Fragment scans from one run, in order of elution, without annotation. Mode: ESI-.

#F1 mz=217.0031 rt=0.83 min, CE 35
(56.8903,0.087)
(59.0135,1.000)
(118.9304,0.114)
(174.9920,0.161)

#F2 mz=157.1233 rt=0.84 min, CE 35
(59.0135,1.000)

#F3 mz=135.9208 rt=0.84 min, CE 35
(61.9878,1.000)
(87.9670,0.325)
(109.9962,0.304)

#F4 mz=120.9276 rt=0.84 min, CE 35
(59.0135,1.000)
(60.0169,0.657)
(61.0177,0.298)
(93.0342,0.254)

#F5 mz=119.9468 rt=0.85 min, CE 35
(59.0135,1.000)
(60.0168,0.071)

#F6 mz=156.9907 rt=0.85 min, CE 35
(59.0135,1.000)

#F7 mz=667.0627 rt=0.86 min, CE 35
(184.0400,0.065)
(185.0436,0.028)
(221.0600,0.024)
(222.0630,0.010)
(248.0473,0.010)
(249.0545,0.022)
(250.0585,0.012)
(293.1789,0.011)
(358.9994,0.017)
(360.0024,0.026)
(516.0470,0.010)
(621.0687,0.038)
(637.0651,0.018)
(667.0613,1.000)

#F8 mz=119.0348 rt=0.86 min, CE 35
(59.0135,1.000)

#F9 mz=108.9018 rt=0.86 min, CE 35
(50.1512,0.806)
(57.7768,0.801)
(59.6009,1.000)
(61.6873,0.989)
(77.3818,0.878)
(89.3045,0.902)

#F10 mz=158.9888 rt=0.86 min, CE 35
(59.0135,1.000)
(59.0908,0.014)
(60.0168,0.027)
(61.0175,0.051)
(68.0000,0.013)
(74.9612,0.016)
(86.0411,0.014)
(90.0140,0.016)
(116.9282,0.026)
(130.8300,0.014)

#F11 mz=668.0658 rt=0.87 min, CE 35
(89.0187,0.017)
(184.0394,0.059)
(185.0426,0.026)
(193.0645,0.020)
(263.0377,0.019)
(390.3394,0.021)
(412.8430,0.026)
(622.0704,0.021)
(659.0809,0.023)
(668.0627,1.000)

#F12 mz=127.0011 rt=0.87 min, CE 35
(50.5096,0.099)
(50.5871,0.078)
(53.5681,0.093)
(53.6205,0.075)
(53.7491,0.087)
(56.9193,0.098)
(59.0135,1.000)
(90.4643,0.100)
(99.8873,0.086)

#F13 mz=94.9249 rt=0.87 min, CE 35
(51.4141,1.000)
(52.3188,0.920)
(59.8427,0.935)

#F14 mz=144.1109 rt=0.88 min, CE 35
(59.0134,0.610)
(59.9917,0.269)
(61.9877,0.291)
(99.9251,0.283)
(144.1105,1.000)

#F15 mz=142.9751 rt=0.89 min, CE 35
(59.0135,1.000)
(83.9957,0.015)
(85.0193,0.014)
(108.0864,0.012)
(111.8717,0.013)

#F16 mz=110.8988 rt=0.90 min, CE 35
(51.4405,0.837)
(56.6316,0.741)
(58.1813,0.779)
(71.0431,0.842)
(73.9233,0.874)
(83.7340,0.744)
(85.1803,0.855)
(85.5289,0.786)
(86.2314,1.000)
(109.2122,0.773)

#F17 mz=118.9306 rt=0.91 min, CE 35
(59.0135,1.000)

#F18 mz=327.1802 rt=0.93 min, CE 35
(81.9526,0.009)
(96.9595,0.022)
(171.9995,0.012)
(183.0117,0.104)
(184.0150,0.128)
(185.0075,0.420)
(185.0163,0.059)
(186.0156,0.061)
(198.0301,0.010)
(199.0066,0.011)
(199.0229,0.021)
(200.0307,0.013)
(265.1467,0.031)
(327.1805,1.000)

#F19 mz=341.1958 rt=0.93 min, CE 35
(96.9596,0.014)
(119.0502,0.012)
(171.9999,0.019)
(183.0117,0.150)
(184.0149,0.148)
(185.0076,0.504)
(185.0167,0.081)
(186.0164,0.039)
(186.0240,0.010)
(197.0276,0.011)
(199.0064,0.027)
(199.0234,0.023)
(265.1479,0.017)
(341.1982,1.000)

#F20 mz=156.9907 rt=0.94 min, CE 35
(59.0135,1.000)

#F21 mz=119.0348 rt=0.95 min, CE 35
(59.0135,1.000)

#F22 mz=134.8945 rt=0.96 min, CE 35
(99.9253,0.440)
(107.0495,0.106)
(134.8942,1.000)

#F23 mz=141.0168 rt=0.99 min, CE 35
(59.0135,1.000)
(79.0985,0.013)
(81.9109,0.011)
(84.0685,0.011)
(120.8828,0.015)

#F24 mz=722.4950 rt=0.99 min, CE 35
(78.9587,0.095)
(152.9954,0.181)
(153.9991,0.029)
(154.9997,0.040)
(171.0058,0.052)
(253.2169,0.852)
(254.2203,0.968)
(255.2219,0.306)
(255.2329,0.433)
(256.2370,0.509)
(257.2389,0.199)
(258.2410,0.060)
(485.2783,0.027)
(722.4963,1.000)

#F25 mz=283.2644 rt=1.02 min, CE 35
(283.2640,1.000)

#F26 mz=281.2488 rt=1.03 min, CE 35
(281.2483,1.000)

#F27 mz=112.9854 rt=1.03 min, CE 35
(68.9954,1.000)
(112.9852,0.016)

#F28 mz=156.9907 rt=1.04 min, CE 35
(59.0135,1.000)

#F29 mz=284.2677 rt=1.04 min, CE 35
(283.2640,0.146)
(284.2673,1.000)

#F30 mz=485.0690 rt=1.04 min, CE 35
(96.9923,0.165)
(228.2046,0.111)
(230.9778,0.498)
(240.9985,0.398)
(248.9881,0.452)
(255.2325,0.155)
(256.2360,0.166)
(259.0092,0.124)
(288.9997,0.205)
(307.0103,0.212)
(309.0058,0.323)
(327.0164,0.276)
(367.0276,0.434)
(387.0339,1.000)

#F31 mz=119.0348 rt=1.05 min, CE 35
(59.0135,1.000)

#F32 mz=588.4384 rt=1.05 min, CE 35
(159.0843,0.023)
(227.2014,0.036)
(228.2045,0.040)
(229.2076,0.015)
(255.2325,0.022)
(256.2358,0.029)
(257.2391,0.014)
(290.1871,0.111)
(374.2452,0.017)
(528.4163,1.000)
(529.4199,0.090)

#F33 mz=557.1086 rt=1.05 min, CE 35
(68.9954,0.031)
(89.0425,0.115)
(112.9852,0.056)
(227.2013,1.000)
(253.2175,0.013)
(255.2327,0.050)

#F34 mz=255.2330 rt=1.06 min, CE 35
(255.2326,1.000)

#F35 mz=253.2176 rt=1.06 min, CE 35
(253.2170,1.000)

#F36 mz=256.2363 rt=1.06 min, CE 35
(255.2327,0.083)
(256.2361,1.000)

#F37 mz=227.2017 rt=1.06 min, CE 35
(68.9954,0.005)
(227.2013,1.000)

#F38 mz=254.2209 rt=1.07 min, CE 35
(59.0136,0.006)
(254.2204,1.000)

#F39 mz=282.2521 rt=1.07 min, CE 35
(281.2483,0.101)
(282.2151,0.007)
(282.2517,1.000)

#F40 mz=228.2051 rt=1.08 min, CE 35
(227.2013,0.096)
(228.2047,1.000)

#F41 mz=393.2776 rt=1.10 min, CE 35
(50.0671,0.104)
(52.0172,0.103)
(59.0135,1.000)
(60.0167,0.264)
(61.0176,0.307)
(67.8968,0.104)
(86.0424,0.106)
(227.2008,0.253)
(255.2323,0.347)
(375.1827,0.149)

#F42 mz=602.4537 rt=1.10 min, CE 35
(227.2013,0.268)
(374.2444,1.000)
(375.2476,0.062)

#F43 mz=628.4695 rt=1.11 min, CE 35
(253.2169,0.352)
(254.2203,0.014)
(374.2443,1.000)
(375.2476,0.055)

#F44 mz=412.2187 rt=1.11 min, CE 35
(59.0135,1.000)
(66.0092,0.073)
(123.0438,0.078)
(135.1626,0.076)
(170.8746,0.082)
(219.0887,0.084)
(238.2323,0.080)
(270.7339,0.092)
(280.0143,0.086)
(367.1778,0.076)
(374.2453,0.467)
(394.8222,0.083)

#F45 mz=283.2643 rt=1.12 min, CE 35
(283.2640,1.000)

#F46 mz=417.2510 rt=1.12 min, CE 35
(59.0135,1.000)
(374.2444,0.262)
(375.2477,0.029)

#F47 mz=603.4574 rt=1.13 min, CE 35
(133.0655,0.052)
(177.0553,0.077)
(227.2013,0.284)
(228.2047,0.157)
(374.2444,0.764)
(375.2477,1.000)
(376.2510,0.039)

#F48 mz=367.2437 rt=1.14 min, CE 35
(59.0133,1.000)
(61.9878,0.366)
(87.0562,0.331)
(102.9129,0.321)
(202.8367,0.318)
(218.7906,0.417)
(247.0858,0.297)
(269.2116,0.816)
(283.2638,0.875)

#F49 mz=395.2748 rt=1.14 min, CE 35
(59.0135,1.000)
(61.9879,0.220)
(149.9738,0.153)
(154.0318,0.129)
(197.1542,0.953)
(215.2724,0.122)
(227.2015,0.192)
(277.1805,0.206)

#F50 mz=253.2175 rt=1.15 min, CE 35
(209.1540,0.007)
(253.2169,1.000)

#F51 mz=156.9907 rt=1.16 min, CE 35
(59.0135,1.000)

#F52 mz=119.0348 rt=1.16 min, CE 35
(59.0135,1.000)

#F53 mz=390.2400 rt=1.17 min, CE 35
(59.0135,1.000)
(60.0169,0.080)
(61.9880,0.013)
(175.0143,0.012)
(372.2287,0.018)
(390.2394,0.133)

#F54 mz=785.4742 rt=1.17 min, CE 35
(59.0589,0.167)
(61.9880,0.181)
(65.9600,0.155)
(162.9388,0.231)
(253.2165,0.545)
(374.2438,0.540)
(376.9009,0.196)
(410.2205,1.000)
(548.5826,0.162)

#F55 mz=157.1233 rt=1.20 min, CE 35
(59.0135,1.000)
(157.1230,0.038)

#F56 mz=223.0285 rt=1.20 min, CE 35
(59.0133,0.428)
(61.9878,0.164)
(67.8796,0.162)
(74.9903,0.426)
(116.0427,0.153)
(149.0089,0.283)
(149.9710,0.171)
(149.9805,0.188)
(149.9986,0.316)
(150.0082,0.257)
(223.0281,1.000)

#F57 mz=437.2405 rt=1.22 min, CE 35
(61.9880,1.000)
(376.2504,0.017)
(377.2541,0.018)

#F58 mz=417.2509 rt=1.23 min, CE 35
(59.0135,1.000)
(61.9879,0.027)
(374.2442,0.316)
(375.2480,0.035)

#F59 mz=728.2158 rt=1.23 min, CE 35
(144.8862,0.044)
(253.2166,0.182)
(281.2483,0.106)
(284.0951,0.043)
(299.9260,0.046)
(320.7494,0.042)
(465.1360,0.408)
(509.1623,0.387)
(535.1384,0.050)
(535.1775,0.058)
(548.1716,0.426)
(592.1973,0.218)
(684.1887,0.167)
(728.2145,1.000)

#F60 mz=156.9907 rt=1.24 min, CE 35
(59.0135,1.000)

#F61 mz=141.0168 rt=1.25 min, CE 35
(59.0135,1.000)

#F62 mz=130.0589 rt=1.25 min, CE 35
(58.1728,0.552)
(61.9879,1.000)
(76.4963,0.496)
(87.2901,0.510)
(105.3910,0.515)
(106.5020,0.559)

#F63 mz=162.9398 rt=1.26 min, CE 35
(61.9880,1.000)
(81.0089,0.024)
(82.0505,0.027)
(116.0305,0.026)
(119.0860,0.040)

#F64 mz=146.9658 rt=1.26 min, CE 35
(61.9881,1.000)
(68.0429,0.037)
(99.0084,0.205)
(111.1265,0.048)
(124.8934,0.041)

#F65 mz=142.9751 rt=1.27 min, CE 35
(56.9934,0.010)
(59.0135,1.000)
(100.0579,0.012)
(130.0025,0.011)

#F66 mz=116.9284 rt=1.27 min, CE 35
(59.0134,0.110)
(69.0939,0.059)
(73.9208,0.043)
(81.9173,0.041)
(99.9254,1.000)
(116.9281,0.648)

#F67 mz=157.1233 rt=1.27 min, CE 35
(59.0135,1.000)

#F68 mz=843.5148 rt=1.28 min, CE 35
(75.0250,0.096)
(78.9585,0.215)
(152.9952,0.379)
(153.0661,0.124)
(164.8168,0.104)
(253.2172,0.448)
(255.2325,1.000)
(281.2487,0.157)
(391.2256,0.309)
(409.2350,0.157)
(645.4500,0.728)
(692.4407,0.117)
(801.6427,0.104)
(810.0344,0.124)

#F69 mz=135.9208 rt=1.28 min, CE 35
(61.9880,0.951)
(65.9793,0.706)
(97.9163,0.653)
(100.9253,0.742)
(108.0451,1.000)

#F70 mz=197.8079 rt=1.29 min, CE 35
(59.0134,1.000)
(59.9059,0.264)
(70.0996,0.299)
(173.0137,0.296)

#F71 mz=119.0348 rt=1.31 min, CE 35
(59.0135,1.000)

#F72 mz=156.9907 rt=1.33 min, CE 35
(59.0135,1.000)

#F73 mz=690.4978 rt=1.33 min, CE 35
(78.9587,0.063)
(140.0114,0.068)
(196.0376,0.048)
(227.2014,0.053)
(253.2170,0.895)
(254.2204,0.930)
(255.2339,1.000)
(256.2360,0.348)
(257.2390,0.116)
(283.2644,0.016)
(452.2772,0.039)
(453.2816,0.034)
(454.2840,0.028)
(690.4999,0.485)

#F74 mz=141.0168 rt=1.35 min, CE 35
(59.0135,1.000)
(96.9596,0.011)

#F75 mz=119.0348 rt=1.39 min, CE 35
(59.0135,1.000)

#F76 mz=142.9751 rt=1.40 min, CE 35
(58.8458,0.011)
(59.0135,1.000)
(76.7410,0.011)
(80.9164,0.023)
(97.1806,0.010)

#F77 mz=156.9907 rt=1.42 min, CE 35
(59.0135,1.000)

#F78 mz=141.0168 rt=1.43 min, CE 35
(59.0135,1.000)
(78.9184,0.023)

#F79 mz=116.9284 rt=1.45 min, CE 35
(57.9144,0.018)
(59.0134,0.056)
(61.0378,0.015)
(61.0823,0.016)
(69.9001,0.016)
(71.0497,0.047)
(99.9254,1.000)
(116.9281,0.662)

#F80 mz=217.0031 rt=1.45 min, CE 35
(59.0135,1.000)
(61.0124,0.049)
(116.9281,0.065)
(174.9919,0.204)

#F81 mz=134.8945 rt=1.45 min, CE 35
(59.0133,0.060)
(76.8781,0.061)
(99.9254,0.419)
(134.8941,1.000)

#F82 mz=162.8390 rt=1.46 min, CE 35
(58.0822,0.240)
(58.9126,0.246)
(61.9879,0.266)
(75.0832,0.245)
(162.8384,1.000)

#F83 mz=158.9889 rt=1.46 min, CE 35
(59.0135,1.000)
(60.0167,0.024)
(61.0176,0.029)
(84.9383,0.023)
(97.0652,0.015)
(99.9253,0.061)
(114.9488,0.028)
(116.9281,0.131)
(137.9380,0.014)

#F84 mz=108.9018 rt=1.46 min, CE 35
(65.0206,0.955)
(66.0893,0.768)
(67.0297,1.000)
(75.8938,0.789)
(90.1155,0.855)

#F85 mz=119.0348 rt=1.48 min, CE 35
(59.0135,1.000)

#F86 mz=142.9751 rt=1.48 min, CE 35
(59.0135,1.000)

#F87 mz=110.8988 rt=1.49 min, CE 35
(65.8067,0.660)
(84.5078,0.576)
(93.8682,0.713)
(110.8986,1.000)

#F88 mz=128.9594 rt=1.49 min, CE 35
(57.0342,0.930)
(63.0513,0.814)
(71.8853,1.000)
(103.1005,0.822)

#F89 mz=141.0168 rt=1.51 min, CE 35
(59.0135,1.000)

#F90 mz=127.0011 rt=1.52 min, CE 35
(51.9394,0.079)
(59.0135,1.000)
(83.0499,0.586)
(121.0470,0.080)

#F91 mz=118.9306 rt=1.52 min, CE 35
(59.0135,1.000)

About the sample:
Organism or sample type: Vibrio cholerae
Instrument: Thermo Fusion Orbitrap
Genotype: wild type
Strain: N16961 background
Method: hilic neg
Material: bacterial cells
This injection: sample source: Bacterial origin
Data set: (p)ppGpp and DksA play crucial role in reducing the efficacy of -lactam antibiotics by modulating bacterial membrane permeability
